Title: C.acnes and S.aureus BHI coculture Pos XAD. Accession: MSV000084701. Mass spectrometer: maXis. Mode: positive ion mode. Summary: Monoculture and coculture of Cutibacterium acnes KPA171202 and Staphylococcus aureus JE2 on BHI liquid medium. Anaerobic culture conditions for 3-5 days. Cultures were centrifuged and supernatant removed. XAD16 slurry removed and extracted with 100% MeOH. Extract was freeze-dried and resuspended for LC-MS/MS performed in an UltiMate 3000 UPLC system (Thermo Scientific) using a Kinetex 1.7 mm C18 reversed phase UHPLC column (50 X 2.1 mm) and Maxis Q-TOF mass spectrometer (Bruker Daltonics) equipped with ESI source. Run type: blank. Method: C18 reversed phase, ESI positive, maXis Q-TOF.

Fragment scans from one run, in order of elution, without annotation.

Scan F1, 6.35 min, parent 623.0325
m/z & Abundance \\
331.954 & 136 \\
393.970 & 224 \\
413.977 & 148 \\
415.973 & 141 \\
455.988 & 249 \\
475.992 & 192 \\
477.988 & 408 \\
540.009 & 871 \\
558.017 & 320 \\
623.032 & 1000 \\

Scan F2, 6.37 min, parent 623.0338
m/z & Abundance \\
331.953 & 153 \\
393.972 & 164 \\
413.975 & 144 \\
455.987 & 209 \\
475.994 & 199 \\
477.989 & 382 \\
540.006 & 879 \\
541.011 & 189 \\
558.016 & 281 \\
623.032 & 1000 \\

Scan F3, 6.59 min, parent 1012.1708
m/z & Abundance \\
126.053 & 107 \\
186.074 & 120 \\
204.084 & 169 \\
245.112 & 761 \\
274.092 & 1000 \\
292.102 & 296 \\
344.180 & 106 \\
495.193 & 133 \\
583.324 & 150 \\
827.428 & 183 \\

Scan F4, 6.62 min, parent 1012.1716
m/z & Abundance \\
186.074 & 243 \\
197.042 & 125 \\
204.084 & 303 \\
245.112 & 1000 \\
274.091 & 986 \\
275.095 & 166 \\
292.102 & 492 \\
495.178 & 146 \\
827.416 & 134 \\
827.445 & 143 \\

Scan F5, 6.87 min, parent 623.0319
m/z & Abundance \\
331.955 & 100 \\
393.971 & 181 \\
413.973 & 162 \\
455.986 & 188 \\
475.993 & 232 \\
477.990 & 390 \\
540.006 & 767 \\
541.006 & 105 \\
558.018 & 288 \\
623.032 & 1000 \\

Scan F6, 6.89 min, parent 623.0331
m/z & Abundance \\
393.970 & 182 \\
413.976 & 104 \\
415.968 & 116 \\
455.987 & 127 \\
457.987 & 96 \\
475.993 & 232 \\
477.989 & 339 \\
540.006 & 875 \\
558.014 & 296 \\
623.032 & 1000 \\

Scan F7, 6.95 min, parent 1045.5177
m/z & Abundance \\
204.084 & 289 \\
245.112 & 271 \\
274.089 & 464 \\
292.099 & 259 \\
344.181 & 1000 \\
345.179 & 177 \\
472.240 & 161 \\
495.180 & 234 \\
583.325 & 270 \\
926.494 & 188 \\

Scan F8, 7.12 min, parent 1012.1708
m/z & Abundance \\
167.033 & 134 \\
186.076 & 226 \\
204.084 & 348 \\
230.113 & 150 \\
245.115 & 1000 \\
274.092 & 941 \\
275.089 & 145 \\
292.101 & 494 \\
583.317 & 235 \\
827.423 & 304 \\

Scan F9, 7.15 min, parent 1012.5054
m/z & Abundance \\
186.075 & 155 \\
204.084 & 310 \\
245.112 & 637 \\
246.112 & 126 \\
274.090 & 1000 \\
275.096 & 128 \\
292.102 & 532 \\
495.184 & 106 \\
583.320 & 139 \\
827.434 & 186 \\

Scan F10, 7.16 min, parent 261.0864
m/z & Abundance \\
98.050 & 32 \\
122.080 & 33 \\
136.076 & 79 \\
140.047 & 36 \\
142.062 & 176 \\
143.068 & 69 \\
170.060 & 1000 \\
171.062 & 180 \\
188.068 & 351 \\
189.074 & 79 \\

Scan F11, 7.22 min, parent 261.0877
m/z & Abundance \\
115.054 & 91 \\
142.061 & 155 \\
143.064 & 50 \\
145.073 & 99 \\
146.056 & 46 \\
160.075 & 44 \\
170.058 & 1000 \\
171.062 & 208 \\
188.068 & 368 \\
189.069 & 45 \\

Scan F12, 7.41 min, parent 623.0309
m/z & Abundance \\
351.958 & 152 \\
393.971 & 177 \\
415.973 & 182 \\
455.987 & 233 \\
475.992 & 200 \\
477.988 & 332 \\
540.005 & 961 \\
541.008 & 136 \\
558.018 & 231 \\
623.032 & 1000 \\

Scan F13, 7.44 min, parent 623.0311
m/z & Abundance \\
393.968 & 133 \\
413.973 & 86 \\
415.969 & 111 \\
455.988 & 107 \\
475.993 & 183 \\
477.989 & 289 \\
540.005 & 683 \\
541.012 & 88 \\
558.014 & 259 \\
623.029 & 1000 \\

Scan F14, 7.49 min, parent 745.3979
m/z & Abundance \\
215.137 & 1000 \\
216.138 & 126 \\
229.151 & 163 \\
230.114 & 163 \\
244.135 & 153 \\
245.096 & 119 \\
411.182 & 319 \\
525.229 & 291 \\
638.310 & 142 \\
638.349 & 222 \\

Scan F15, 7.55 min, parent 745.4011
m/z & Abundance \\
215.137 & 1000 \\
229.156 & 160 \\
244.128 & 87 \\
245.110 & 93 \\
411.183 & 132 \\
497.231 & 99 \\
525.232 & 229 \\
526.228 & 97 \\
638.339 & 224 \\
639.305 & 131 \\

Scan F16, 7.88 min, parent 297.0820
m/z & Abundance \\
225.044 & 185 \\
226.036 & 111 \\
254.279 & 69 \\
266.999 & 585 \\
268.001 & 122 \\
281.046 & 161 \\
282.983 & 81 \\
283.032 & 1000 \\
284.031 & 291 \\
285.026 & 247 \\

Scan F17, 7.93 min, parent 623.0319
m/z & Abundance \\
393.968 & 221 \\
413.975 & 126 \\
415.972 & 183 \\
455.988 & 172 \\
475.993 & 223 \\
477.988 & 385 \\
540.006 & 1000 \\
541.010 & 162 \\
558.015 & 351 \\
623.034 & 984 \\

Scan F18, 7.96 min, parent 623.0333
m/z & Abundance \\
331.954 & 113 \\
393.969 & 220 \\
413.978 & 184 \\
455.984 & 117 \\
475.997 & 212 \\
477.990 & 325 \\
540.005 & 1000 \\
541.009 & 130 \\
558.013 & 331 \\
623.032 & 942 \\

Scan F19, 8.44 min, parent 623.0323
m/z & Abundance \\
289.944 & 111 \\
393.968 & 335 \\
413.978 & 136 \\
415.973 & 132 \\
455.986 & 227 \\
475.993 & 213 \\
477.989 & 412 \\
540.005 & 932 \\
558.016 & 352 \\
623.035 & 1000 \\

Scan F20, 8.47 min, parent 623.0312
m/z & Abundance \\
331.955 & 136 \\
393.971 & 247 \\
413.978 & 117 \\
455.984 & 251 \\
475.991 & 238 \\
477.990 & 460 \\
540.007 & 1000 \\
541.008 & 155 \\
558.018 & 312 \\
623.033 & 921 \\

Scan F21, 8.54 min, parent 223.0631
m/z & Abundance \\
118.966 & 299 \\
132.956 & 477 \\
152.081 & 278 \\
190.999 & 436 \\
195.086 & 465 \\
197.011 & 340 \\
198.990 & 336 \\
207.031 & 776 \\
208.025 & 365 \\
209.012 & 1000 \\

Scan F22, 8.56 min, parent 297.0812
m/z & Abundance \\
225.039 & 384 \\
226.047 & 240 \\
247.009 & 225 \\
265.023 & 255 \\
267.002 & 697 \\
267.992 & 225 \\
281.055 & 251 \\
283.029 & 1000 \\
284.026 & 805 \\
285.022 & 322 \\

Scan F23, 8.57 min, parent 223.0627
m/z & Abundance \\
105.068 & 350 \\
112.049 & 335 \\
132.958 & 485 \\
150.080 & 403 \\
169.037 & 330 \\
177.956 & 485 \\
182.053 & 364 \\
183.091 & 359 \\
207.033 & 1000 \\
209.013 & 694 \\

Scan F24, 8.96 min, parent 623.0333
m/z & Abundance \\
331.954 & 115 \\
393.969 & 188 \\
413.974 & 118 \\
415.970 & 157 \\
455.987 & 179 \\
475.992 & 201 \\
477.991 & 465 \\
540.006 & 1000 \\
558.019 & 276 \\
623.032 & 835 \\

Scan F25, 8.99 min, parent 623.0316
m/z & Abundance \\
331.954 & 125 \\
351.961 & 101 \\
393.969 & 206 \\
415.970 & 124 \\
455.987 & 206 \\
475.996 & 254 \\
477.992 & 367 \\
540.007 & 981 \\
558.019 & 413 \\
623.034 & 1000 \\

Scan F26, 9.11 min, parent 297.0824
m/z & Abundance \\
225.040 & 409 \\
226.041 & 142 \\
266.024 & 76 \\
266.995 & 440 \\
268.000 & 162 \\
281.054 & 272 \\
282.055 & 103 \\
283.029 & 1000 \\
284.030 & 320 \\
285.028 & 140 \\

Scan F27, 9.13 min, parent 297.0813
m/z & Abundance \\
225.044 & 314 \\
247.009 & 77 \\
265.018 & 142 \\
266.996 & 479 \\
281.047 & 188 \\
282.050 & 143 \\
283.030 & 1000 \\
284.030 & 158 \\
285.018 & 79 \\
295.215 & 75 \\

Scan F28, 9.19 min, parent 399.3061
m/z & Abundance \\
120.021 & 39 \\
135.117 & 58 \\
163.113 & 52 \\
236.127 & 43 \\
291.169 & 74 \\
294.140 & 51 \\
312.199 & 48 \\
336.225 & 164 \\
397.307 & 52 \\
399.307 & 1000 \\

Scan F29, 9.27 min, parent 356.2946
m/z & Abundance \\
109.098 & 429 \\
115.054 & 620 \\
117.035 & 444 \\
119.051 & 1000 \\
120.053 & 459 \\
133.059 & 449 \\
147.083 & 483 \\
163.073 & 512 \\
165.051 & 473 \\
213.108 & 498 \\

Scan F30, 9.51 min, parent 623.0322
m/z & Abundance \\
393.968 & 198 \\
413.978 & 132 \\
415.971 & 156 \\
455.990 & 136 \\
475.992 & 191 \\
477.989 & 396 \\
540.007 & 1000 \\
541.008 & 144 \\
558.018 & 323 \\
623.032 & 905 \\

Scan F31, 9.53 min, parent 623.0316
m/z & Abundance \\
331.953 & 153 \\
393.970 & 219 \\
413.976 & 167 \\
455.988 & 182 \\
475.992 & 215 \\
477.987 & 414 \\
540.005 & 1000 \\
541.010 & 153 \\
558.014 & 314 \\
623.033 & 975 \\

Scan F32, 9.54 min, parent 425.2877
m/z & Abundance \\
98.104 & 31 \\
116.065 & 35 \\
140.071 & 36 \\
189.014 & 52 \\
200.089 & 31 \\
240.154 & 36 \\
241.116 & 82 \\
385.179 & 35 \\
423.206 & 30 \\
425.287 & 1000 \\

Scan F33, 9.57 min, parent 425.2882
m/z & Abundance \\
112.074 & 74 \\
133.102 & 97 \\
205.064 & 59 \\
206.148 & 70 \\
223.111 & 109 \\
250.091 & 70 \\
279.142 & 59 \\
301.148 & 78 \\
315.129 & 78 \\
425.286 & 1000 \\

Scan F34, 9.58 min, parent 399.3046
m/z & Abundance \\
135.097 & 54 \\
153.088 & 62 \\
189.096 & 52 \\
217.122 & 58 \\
291.167 & 114 \\
313.182 & 60 \\
336.233 & 145 \\
343.216 & 52 \\
397.293 & 51 \\
399.309 & 1000 \\

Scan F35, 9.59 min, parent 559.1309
m/z & Abundance \\
223.061 & 58 \\
224.063 & 39 \\
225.052 & 54 \\
227.039 & 52 \\
287.008 & 46 \\
299.062 & 45 \\
300.062 & 46 \\
301.059 & 82 \\
357.068 & 96 \\
559.132 & 1000 \\

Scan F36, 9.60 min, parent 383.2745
m/z & Abundance \\
126.087 & 94 \\
176.049 & 87 \\
223.063 & 74 \\
234.112 & 240 \\
291.169 & 504 \\
292.175 & 175 \\
336.223 & 387 \\
337.227 & 105 \\
381.290 & 322 \\
383.275 & 1000 \\

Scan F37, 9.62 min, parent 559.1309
m/z & Abundance \\
223.063 & 50 \\
224.063 & 44 \\
225.046 & 69 \\
227.039 & 60 \\
287.007 & 44 \\
299.061 & 45 \\
300.061 & 41 \\
301.058 & 74 \\
357.069 & 70 \\
559.131 & 1000 \\

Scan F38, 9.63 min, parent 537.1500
m/z & Abundance \\
223.063 & 613 \\
225.042 & 913 \\
282.279 & 268 \\
285.008 & 1000 \\
286.010 & 306 \\
299.060 & 979 \\
303.019 & 345 \\
355.069 & 970 \\
356.070 & 410 \\
357.065 & 189 \\

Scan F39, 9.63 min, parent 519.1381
m/z & Abundance \\
149.044 & 94 \\
167.054 & 344 \\
225.039 & 114 \\
281.050 & 131 \\
283.029 & 97 \\
299.062 & 1000 \\
300.068 & 277 \\
301.060 & 142 \\
344.977 & 260 \\
345.972 & 98 \\

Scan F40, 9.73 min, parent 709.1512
m/z & Abundance \\
223.066 & 137 \\
224.057 & 51 \\
225.056 & 49 \\
226.053 & 56 \\
227.037 & 71 \\
355.068 & 82 \\
357.070 & 64 \\
361.018 & 44 \\
437.185 & 48 \\
709.149 & 1000 \\

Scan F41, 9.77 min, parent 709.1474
m/z & Abundance \\
285.009 & 73 \\
288.008 & 62 \\
299.054 & 79 \\
355.070 & 62 \\
356.066 & 73 \\
429.079 & 86 \\
430.086 & 71 \\
566.288 & 82 \\
706.422 & 63 \\
709.151 & 1000 \\

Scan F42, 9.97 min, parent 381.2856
m/z & Abundance \\
126.090 & 96 \\
180.100 & 121 \\
225.159 & 193 \\
234.109 & 320 \\
235.116 & 108 \\
236.133 & 154 \\
291.172 & 625 \\
336.227 & 657 \\
379.272 & 106 \\
381.284 & 1000 \\

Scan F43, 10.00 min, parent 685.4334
m/z & Abundance \\
120.081 & 52 \\
148.950 & 37 \\
174.067 & 36 \\
310.304 & 43 \\
333.132 & 32 \\
357.102 & 32 \\
438.210 & 32 \\
664.450 & 35 \\
683.443 & 37 \\
685.434 & 1000 \\

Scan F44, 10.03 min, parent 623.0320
m/z & Abundance \\
393.968 & 292 \\
413.977 & 235 \\
415.974 & 185 \\
455.988 & 278 \\
475.991 & 214 \\
477.988 & 418 \\
540.005 & 890 \\
541.012 & 167 \\
558.016 & 363 \\
623.030 & 1000 \\

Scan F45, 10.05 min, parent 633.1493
m/z & Abundance \\
223.063 & 89 \\
225.055 & 81 \\
299.060 & 87 \\
300.061 & 70 \\
301.058 & 106 \\
355.068 & 92 \\
357.067 & 179 \\
358.066 & 70 \\
361.022 & 73 \\
633.150 & 1000 \\

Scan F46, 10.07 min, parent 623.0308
m/z & Abundance \\
351.961 & 123 \\
393.969 & 220 \\
413.972 & 124 \\
455.985 & 161 \\
475.993 & 191 \\
477.990 & 463 \\
540.004 & 936 \\
541.006 & 152 \\
558.013 & 240 \\
623.029 & 1000 \\

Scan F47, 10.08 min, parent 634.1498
m/z & Abundance \\
223.063 & 59 \\
225.059 & 47 \\
287.007 & 45 \\
301.059 & 64 \\
356.072 & 66 \\
357.068 & 119 \\
358.067 & 102 \\
359.065 & 39 \\
361.024 & 45 \\
634.151 & 1000 \\

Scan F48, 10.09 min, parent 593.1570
m/z & Abundance \\
167.055 & 502 \\
225.040 & 195 \\
239.093 & 727 \\
240.092 & 238 \\
285.010 & 1000 \\
286.008 & 292 \\
299.062 & 743 \\
303.018 & 358 \\
355.069 & 982 \\
418.994 & 271 \\

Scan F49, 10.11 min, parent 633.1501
m/z & Abundance \\
223.063 & 134 \\
225.044 & 102 \\
287.007 & 75 \\
299.062 & 109 \\
301.060 & 87 \\
355.069 & 103 \\
356.071 & 115 \\
357.067 & 195 \\
361.027 & 73 \\
633.151 & 1000 \\

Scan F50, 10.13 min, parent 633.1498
m/z & Abundance \\
223.064 & 134 \\
225.052 & 116 \\
287.007 & 167 \\
299.061 & 169 \\
300.062 & 106 \\
355.071 & 104 \\
356.068 & 131 \\
357.065 & 205 \\
358.068 & 94 \\
633.151 & 1000 \\

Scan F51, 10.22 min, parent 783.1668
m/z & Abundance \\
118.085 & 87 \\
124.088 & 104 \\
225.056 & 120 \\
299.068 & 149 \\
357.066 & 182 \\
371.098 & 82 \\
437.180 & 79 \\
551.317 & 103 \\
607.385 & 108 \\
783.171 & 1000 \\

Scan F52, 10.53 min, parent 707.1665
m/z & Abundance \\
223.063 & 89 \\
225.053 & 63 \\
299.062 & 83 \\
301.057 & 73 \\
355.069 & 120 \\
356.070 & 130 \\
357.068 & 162 \\
361.027 & 66 \\
431.085 & 59 \\
707.169 & 1000 \\

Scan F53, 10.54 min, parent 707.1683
m/z & Abundance \\
223.063 & 97 \\
299.061 & 98 \\
300.062 & 60 \\
301.058 & 79 \\
355.069 & 111 \\
356.068 & 105 \\
357.065 & 173 \\
359.027 & 78 \\
361.025 & 86 \\
707.168 & 1000 \\

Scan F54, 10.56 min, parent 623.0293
m/z & Abundance \\
351.956 & 119 \\
393.970 & 211 \\
413.974 & 132 \\
415.977 & 152 \\
455.989 & 178 \\
475.989 & 219 \\
477.990 & 324 \\
540.007 & 1000 \\
558.020 & 266 \\
623.031 & 936 \\

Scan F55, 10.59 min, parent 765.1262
m/z & Abundance \\
168.056 & 28 \\
224.068 & 29 \\
418.991 & 34 \\
467.101 & 27 \\
541.123 & 28 \\
707.168 & 1000 \\
708.168 & 657 \\
709.168 & 577 \\
710.166 & 129 \\
711.178 & 72 \\

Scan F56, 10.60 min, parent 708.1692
m/z & Abundance \\
223.063 & 69 \\
299.061 & 71 \\
300.060 & 65 \\
301.058 & 84 \\
355.066 & 65 \\
356.071 & 85 \\
357.065 & 112 \\
358.067 & 73 \\
361.025 & 78 \\
708.168 & 1000 \\

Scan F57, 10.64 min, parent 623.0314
m/z & Abundance \\
331.952 & 122 \\
393.970 & 245 \\
413.971 & 128 \\
415.966 & 130 \\
455.990 & 184 \\
475.994 & 215 \\
477.989 & 314 \\
540.004 & 1000 \\
558.014 & 293 \\
623.032 & 767 \\

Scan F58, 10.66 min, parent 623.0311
m/z & Abundance \\
331.958 & 132 \\
393.967 & 223 \\
413.977 & 214 \\
415.971 & 213 \\
455.984 & 160 \\
475.993 & 249 \\
477.989 & 331 \\
540.005 & 954 \\
558.016 & 338 \\
623.033 & 1000 \\

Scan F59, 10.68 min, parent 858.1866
m/z & Abundance \\
209.019 & 74 \\
222.180 & 80 \\
223.061 & 164 \\
299.065 & 153 \\
349.207 & 92 \\
355.073 & 139 \\
357.060 & 80 \\
374.074 & 134 \\
429.079 & 92 \\
858.186 & 1000 \\

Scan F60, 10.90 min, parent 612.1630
m/z & Abundance \\
223.063 & 546 \\
224.063 & 174 \\
225.043 & 597 \\
226.044 & 136 \\
285.010 & 144 \\
299.061 & 1000 \\
300.060 & 279 \\
301.060 & 132 \\
355.069 & 668 \\
356.067 & 127 \\

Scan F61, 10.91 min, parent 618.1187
m/z & Abundance \\
225.066 & 220 \\
301.062 & 164 \\
475.982 & 169 \\
477.994 & 265 \\
540.006 & 634 \\
558.015 & 170 \\
559.515 & 255 \\
615.591 & 562 \\
616.578 & 202 \\
618.122 & 1000 \\

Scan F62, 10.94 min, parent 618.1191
m/z & Abundance \\
225.046 & 194 \\
300.066 & 305 \\
477.989 & 350 \\
540.007 & 1000 \\
558.016 & 389 \\
559.516 & 640 \\
560.519 & 372 \\
615.588 & 684 \\
616.574 & 395 \\
618.118 & 770 \\

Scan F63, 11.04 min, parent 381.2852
m/z & Abundance \\
126.090 & 214 \\
180.104 & 125 \\
225.163 & 233 \\
234.112 & 517 \\
236.127 & 142 \\
279.167 & 162 \\
291.167 & 744 \\
336.230 & 757 \\
337.234 & 228 \\
381.287 & 1000 \\

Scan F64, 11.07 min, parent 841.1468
m/z & Abundance \\
541.117 & 30 \\
781.191 & 1000 \\
782.191 & 793 \\
783.192 & 615 \\
784.190 & 323 \\
785.181 & 153 \\
786.178 & 56 \\
841.145 & 55 \\

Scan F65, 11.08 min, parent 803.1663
m/z & Abundance \\
285.039 & 191 \\
359.055 & 732 \\
360.055 & 234 \\
361.057 & 99 \\
467.100 & 911 \\
468.101 & 429 \\
469.097 & 241 \\
541.121 & 1000 \\
542.122 & 506 \\
543.117 & 319 \\

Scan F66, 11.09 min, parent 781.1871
m/z & Abundance \\
223.063 & 58 \\
299.061 & 103 \\
300.062 & 57 \\
301.058 & 56 \\
355.069 & 137 \\
356.069 & 99 \\
357.066 & 98 \\
359.027 & 61 \\
360.029 & 51 \\
781.188 & 1000 \\

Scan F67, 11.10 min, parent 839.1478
m/z & Abundance \\
355.063 & 21 \\
359.062 & 20 \\
467.106 & 26 \\
541.123 & 26 \\
781.189 & 1000 \\
782.049 & 21 \\
782.187 & 765 \\
783.189 & 432 \\
784.187 & 184 \\
785.193 & 54 \\

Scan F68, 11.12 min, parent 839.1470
m/z & Abundance \\
223.065 & 30 \\
359.063 & 48 \\
360.058 & 22 \\
467.096 & 43 \\
781.186 & 1000 \\
782.186 & 669 \\
783.067 & 21 \\
783.184 & 557 \\
784.194 & 134 \\
785.188 & 53 \\

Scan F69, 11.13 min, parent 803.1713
m/z & Abundance \\
285.040 & 143 \\
359.057 & 490 \\
360.051 & 140 \\
361.053 & 164 \\
467.102 & 779 \\
468.102 & 241 \\
469.102 & 163 \\
541.119 & 1000 \\
542.120 & 344 \\
543.119 & 171 \\

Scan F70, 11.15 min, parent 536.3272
m/z & Abundance \\
253.042 & 179 \\
279.128 & 135 \\
281.297 & 69 \\
282.278 & 1000 \\
283.281 & 245 \\
299.305 & 97 \\
309.103 & 194 \\
365.165 & 179 \\
392.221 & 63 \\
499.278 & 103 \\

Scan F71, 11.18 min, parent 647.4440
m/z & Abundance \\
147.116 & 84 \\
176.066 & 98 \\
195.100 & 99 \\
391.212 & 168 \\
463.244 & 91 \\
475.342 & 239 \\
476.335 & 121 \\
489.359 & 150 \\
606.301 & 252 \\
647.453 & 1000 \\

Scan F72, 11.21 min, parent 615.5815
m/z & Abundance \\
131.081 & 58 \\
144.080 & 54 \\
152.069 & 52 \\
181.121 & 55 \\
206.887 & 53 \\
225.034 & 83 \\
244.126 & 51 \\
276.091 & 51 \\
559.521 & 193 \\
615.585 & 1000 \\

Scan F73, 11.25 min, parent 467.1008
m/z & Abundance \\
104.008 & 63 \\
176.067 & 93 \\
210.024 & 48 \\
213.013 & 46 \\
215.127 & 47 \\
343.999 & 45 \\
345.996 & 45 \\
353.100 & 46 \\
407.201 & 49 \\
467.103 & 1000 \\

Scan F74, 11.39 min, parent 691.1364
m/z & Abundance \\
223.062 & 68 \\
225.052 & 26 \\
299.059 & 96 \\
300.063 & 53 \\
301.057 & 65 \\
355.075 & 34 \\
356.070 & 39 \\
357.063 & 36 \\
688.488 & 31 \\
691.138 & 1000 \\

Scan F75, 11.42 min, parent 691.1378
m/z & Abundance \\
223.061 & 79 \\
225.059 & 59 \\
227.039 & 31 \\
299.064 & 65 \\
300.061 & 31 \\
301.058 & 88 \\
355.067 & 42 \\
357.063 & 49 \\
358.066 & 29 \\
691.139 & 1000 \\

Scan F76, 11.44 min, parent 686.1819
m/z & Abundance \\
223.063 & 655 \\
225.040 & 447 \\
285.007 & 144 \\
297.083 & 135 \\
299.061 & 1000 \\
300.061 & 278 \\
355.069 & 837 \\
356.071 & 247 \\
359.028 & 253 \\
373.084 & 177 \\

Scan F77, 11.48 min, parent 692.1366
m/z & Abundance \\
172.032 & 121 \\
210.044 & 97 \\
225.024 & 117 \\
225.046 & 205 \\
227.041 & 179 \\
301.057 & 147 \\
356.072 & 152 \\
690.243 & 96 \\
690.283 & 95 \\
692.137 & 1000 \\

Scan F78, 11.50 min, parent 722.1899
m/z & Abundance \\
237.076 & 124 \\
238.074 & 172 \\
239.075 & 116 \\
301.062 & 139 \\
356.082 & 105 \\
357.057 & 147 \\
358.064 & 140 \\
359.027 & 139 \\
375.089 & 103 \\
722.183 & 1000 \\

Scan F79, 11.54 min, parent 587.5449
m/z & Abundance \\
131.004 & 77 \\
187.104 & 53 \\
211.133 & 70 \\
273.145 & 57 \\
325.093 & 53 \\
383.107 & 53 \\
451.238 & 54 \\
519.247 & 80 \\
585.531 & 100 \\
587.547 & 1000 \\

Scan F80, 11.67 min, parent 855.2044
m/z & Abundance \\
223.065 & 49 \\
299.059 & 95 \\
301.058 & 57 \\
355.069 & 169 \\
356.068 & 102 \\
357.068 & 98 \\
359.029 & 51 \\
361.030 & 49 \\
371.102 & 51 \\
855.206 & 1000 \\

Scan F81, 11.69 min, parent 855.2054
m/z & Abundance \\
285.006 & 69 \\
299.063 & 96 \\
300.061 & 88 \\
355.068 & 194 \\
356.069 & 159 \\
357.066 & 152 \\
359.028 & 84 \\
360.028 & 70 \\
361.024 & 66 \\
855.206 & 1000 \\

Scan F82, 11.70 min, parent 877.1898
m/z & Abundance \\
359.056 & 299 \\
433.074 & 383 \\
434.070 & 135 \\
467.099 & 513 \\
468.104 & 203 \\
541.117 & 1000 \\
542.122 & 375 \\
543.115 & 357 \\
544.119 & 98 \\
615.140 & 134 \\

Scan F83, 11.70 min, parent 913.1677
m/z & Abundance \\
223.060 & 54 \\
359.049 & 32 \\
467.109 & 34 \\
855.206 & 1000 \\
856.206 & 819 \\
857.207 & 849 \\
858.134 & 44 \\
858.202 & 356 \\
859.215 & 76 \\
913.172 & 37 \\

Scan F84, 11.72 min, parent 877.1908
m/z & Abundance \\
359.054 & 337 \\
360.057 & 110 \\
433.077 & 339 \\
434.078 & 106 \\
467.100 & 406 \\
468.101 & 182 \\
469.099 & 121 \\
541.118 & 1000 \\
542.121 & 421 \\
543.124 & 288 \\

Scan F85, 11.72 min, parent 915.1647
m/z & Abundance \\
855.085 & 45 \\
855.205 & 1000 \\
856.104 & 49 \\
856.211 & 937 \\
857.124 & 59 \\
857.209 & 894 \\
858.198 & 450 \\
859.197 & 142 \\
860.189 & 80 \\
915.164 & 86 \\

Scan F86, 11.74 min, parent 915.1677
m/z & Abundance \\
356.062 & 39 \\
855.213 & 1000 \\
856.209 & 937 \\
857.077 & 85 \\
857.132 & 83 \\
857.206 & 748 \\
858.200 & 371 \\
859.194 & 156 \\
860.203 & 65 \\
915.179 & 67 \\

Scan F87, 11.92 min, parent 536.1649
m/z & Abundance \\
167.054 & 430 \\
225.037 & 113 \\
239.093 & 121 \\
281.052 & 147 \\
282.274 & 85 \\
299.061 & 1000 \\
300.062 & 438 \\
344.977 & 257 \\
359.028 & 118 \\
415.033 & 181 \\

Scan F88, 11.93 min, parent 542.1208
m/z & Abundance \\
143.004 & 37 \\
167.055 & 47 \\
169.048 & 71 \\
256.261 & 39 \\
299.063 & 44 \\
301.059 & 129 \\
303.056 & 44 \\
499.272 & 43 \\
540.539 & 35 \\
542.121 & 1000 \\

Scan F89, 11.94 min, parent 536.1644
m/z & Abundance \\
167.054 & 483 \\
225.042 & 132 \\
239.095 & 110 \\
281.050 & 103 \\
299.061 & 1000 \\
300.062 & 230 \\
301.059 & 143 \\
344.975 & 215 \\
359.026 & 99 \\
415.035 & 103 \\

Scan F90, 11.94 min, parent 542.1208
m/z & Abundance \\
168.055 & 43 \\
169.053 & 56 \\
176.073 & 29 \\
299.062 & 32 \\
300.066 & 74 \\
301.056 & 62 \\
302.056 & 59 \\
303.063 & 44 \\
346.975 & 57 \\
542.120 & 1000 \\

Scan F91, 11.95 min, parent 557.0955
m/z & Abundance \\
162.046 & 553 \\
175.036 & 833 \\
186.012 & 406 \\
292.159 & 365 \\
303.113 & 376 \\
452.220 & 381 \\
483.248 & 1000 \\
511.245 & 706 \\
555.292 & 360 \\
557.101 & 482 \\

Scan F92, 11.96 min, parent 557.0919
m/z & Abundance \\
160.030 & 866 \\
175.032 & 583 \\
237.112 & 497 \\
251.029 & 567 \\
263.139 & 513 \\
311.299 & 380 \\
483.257 & 1000 \\
511.262 & 898 \\
512.255 & 647 \\
555.269 & 497 \\

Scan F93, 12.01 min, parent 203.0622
m/z & Abundance \\
112.076 & 104 \\
147.086 & 58 \\
162.100 & 54 \\
170.081 & 65 \\
179.004 & 53 \\
185.094 & 54 \\
186.103 & 68 \\
203.063 & 1000 \\

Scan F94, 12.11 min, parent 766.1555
m/z & Abundance \\
175.032 & 146 \\
223.060 & 220 \\
227.044 & 120 \\
299.063 & 238 \\
300.062 & 147 \\
301.063 & 130 \\
356.067 & 168 \\
357.064 & 373 \\
373.096 & 138 \\
766.153 & 1000 \\

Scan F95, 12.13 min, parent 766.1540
m/z & Abundance \\
223.058 & 65 \\
225.052 & 107 \\
287.005 & 66 \\
299.058 & 172 \\
301.060 & 116 \\
302.063 & 59 \\
355.069 & 77 \\
356.068 & 92 \\
357.064 & 159 \\
766.155 & 1000 \\

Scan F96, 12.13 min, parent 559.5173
m/z & Abundance \\
175.034 & 173 \\
176.069 & 101 \\
204.061 & 91 \\
205.046 & 102 \\
210.049 & 64 \\
211.028 & 84 \\
256.124 & 61 \\
295.047 & 61 \\
367.112 & 65 \\
559.515 & 1000 \\

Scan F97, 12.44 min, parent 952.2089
m/z & Abundance \\
359.060 & 101 \\
433.074 & 343 \\
434.082 & 111 \\
467.101 & 194 \\
507.091 & 152 \\
541.120 & 1000 \\
542.122 & 405 \\
543.121 & 269 \\
544.124 & 109 \\
615.141 & 199 \\

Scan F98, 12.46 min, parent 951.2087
m/z & Abundance \\
211.017 & 102 \\
433.073 & 495 \\
434.076 & 160 \\
435.069 & 109 \\
467.101 & 289 \\
541.118 & 1000 \\
542.118 & 618 \\
543.113 & 307 \\
615.134 & 218 \\
616.135 & 129 \\

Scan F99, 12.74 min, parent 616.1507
m/z & Abundance \\
167.055 & 434 \\
239.093 & 784 \\
240.094 & 458 \\
241.093 & 460 \\
287.007 & 431 \\
299.059 & 414 \\
301.059 & 722 \\
356.069 & 596 \\
357.067 & 1000 \\
358.066 & 967 \\

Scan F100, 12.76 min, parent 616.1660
m/z & Abundance \\
167.056 & 555 \\
239.094 & 807 \\
240.096 & 643 \\
241.090 & 638 \\
287.008 & 467 \\
301.058 & 493 \\
356.071 & 714 \\
357.066 & 1000 \\
358.068 & 835 \\
359.064 & 544 \\
